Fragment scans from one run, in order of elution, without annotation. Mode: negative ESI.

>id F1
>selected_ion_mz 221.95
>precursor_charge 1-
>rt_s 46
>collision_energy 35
- 176.89 | 100
- 153.06 | 82
- 208.22 | 50
- 195.06 | 46
- 174.90 | 40
- 178.10 | 29
- 145.98 | 27
- 165.07 | 26
- 197.29 | 18
- 178.91 | 12
- 185.24 | 11
- 201.01 | 11
- 176.03 | 10
- 149.13 | 8
- 104.91 | 8
- 207.41 | 7
- 121.14 | 6
- 206.28 | 6
- 202.41 | 5
- 192.10 | 4

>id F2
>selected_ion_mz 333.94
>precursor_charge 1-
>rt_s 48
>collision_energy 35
- 249.03 | 100
- 266.91 | 36
- 314.88 | 36
- 265.02 | 25
- 265.88 | 17
- 236.97 | 17
- 250.17 | 13
- 289.04 | 9
- 240.04 | 8
- 302.85 | 8
- 218.96 | 8
- 313.13 | 8
- 287.20 | 8
- 257.31 | 8
- 235.13 | 7
- 246.97 | 7
- 289.65 | 7
- 301.20 | 7
- 291.12 | 7
- 316.99 | 6
- 312.08 | 6
- 306.86 | 5

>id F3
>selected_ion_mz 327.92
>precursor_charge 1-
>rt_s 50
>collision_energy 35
- 258.90 | 100
- 260.00 | 32
- 242.93 | 18
- 260.98 | 15
- 299.20 | 12
- 282.73 | 11
- 191.00 | 11
- 267.23 | 9
- 308.78 | 8
- 192.05 | 8
- 229.09 | 8
- 223.31 | 7
- 281.21 | 7
- 309.44 | 6
- 311.17 | 5
- 149.02 | 4
- 301.00 | 4
- 283.91 | 4
- 98.91 | 4
- 285.15 | 4
- 265.26 | 3
- 152.90 | 3

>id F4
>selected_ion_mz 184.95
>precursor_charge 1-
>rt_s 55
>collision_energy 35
- 156.92 | 100
- 116.96 | 82
- 140.98 | 53
- 126.92 | 31
- 167.06 | 12
- 138.87 | 10
- 152.87 | 9
- 128.48 | 7
- 98.90 | 7
- 123.99 | 4
- 185.00 | 4
- 118.22 | 4
- 125.28 | 4
- 74.74 | 3
- 157.61 | 2

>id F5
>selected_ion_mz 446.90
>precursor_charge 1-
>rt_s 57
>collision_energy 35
- 378.94 | 100
- 310.99 | 62
- 242.76 | 13
- 377.90 | 8
- 310.24 | 7
- 401.07 | 5
- 380.16 | 3
- 175.09 | 3
- 400.34 | 3
- 429.39 | 2

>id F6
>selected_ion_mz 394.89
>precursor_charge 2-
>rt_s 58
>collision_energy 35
- 327.13 | 100
- 326.41 | 66
- 310.92 | 38
- 348.98 | 28
- 259.05 | 21
- 328.13 | 9
- 367.44 | 6
- 174.84 | 4
- 268.87 | 4
- 412.88 | 3
- 260.28 | 3
- 348.14 | 3
- 324.30 | 3
- 363.33 | 3
- 376.85 | 2
- 351.47 | 2

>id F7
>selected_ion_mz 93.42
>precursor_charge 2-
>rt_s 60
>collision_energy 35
- 92.67 | 100

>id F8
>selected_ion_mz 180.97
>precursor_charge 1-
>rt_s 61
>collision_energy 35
- 112.83 | 100
- 138.79 | 83
- 122.99 | 25
- 136.71 | 24
- 124.88 | 12
- 134.96 | 9
- 121.72 | 8
- 150.82 | 7
- 150.01 | 7
- 164.98 | 6

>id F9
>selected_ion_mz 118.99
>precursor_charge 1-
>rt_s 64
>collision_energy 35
- 62.00 | 100
- 76.79 | 93

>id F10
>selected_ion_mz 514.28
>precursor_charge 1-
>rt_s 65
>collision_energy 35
- 446.84 | 100
- 496.50 | 72
- 396.66 | 43
- 398.73 | 27
- 444.63 | 26
- 270.94 | 24
- 353.40 | 23
- 412.19 | 20
- 278.82 | 20
- 413.42 | 19
- 393.93 | 16
- 430.57 | 16
- 446.20 | 15
- 267.05 | 14
- 477.88 | 13
- 386.81 | 13
- 454.83 | 13
- 394.90 | 12
- 388.70 | 12
- 374.58 | 12
- 387.78 | 11
- 338.47 | 10

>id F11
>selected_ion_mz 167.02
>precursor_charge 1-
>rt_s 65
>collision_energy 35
- 123.92 | 100
- 92.87 | 66
- 123.21 | 28
- 80.96 | 26
- 149.06 | 22
- 138.98 | 15
- 167.10 | 14
- 133.01 | 10
- 106.90 | 9
- 131.10 | 7
- 96.68 | 7
- 124.87 | 7
- 101.92 | 6
- 95.89 | 6
- 121.84 | 6
- 130.11 | 4
- 138.15 | 3
- 135.90 | 3

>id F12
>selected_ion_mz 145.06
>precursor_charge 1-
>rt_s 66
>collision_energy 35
- 126.89 | 100
- 128.08 | 20
- 109.01 | 7
- 101.96 | 2
- 86.70 | 2
- 99.00 | 2

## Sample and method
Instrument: Thermo LTQ XL
Sample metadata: run type: pooled QC; material: Blood (plasma); chromatography: Reversed phase; Agilent Pursuit 5 C18 (150 x 2.1mm, 5um)
Title: Development of Novel Pancreatic Cancer Diagnostic Biomarkers via Lipidomic Profiling - Untargeted metabolomics in mice plasma
Repository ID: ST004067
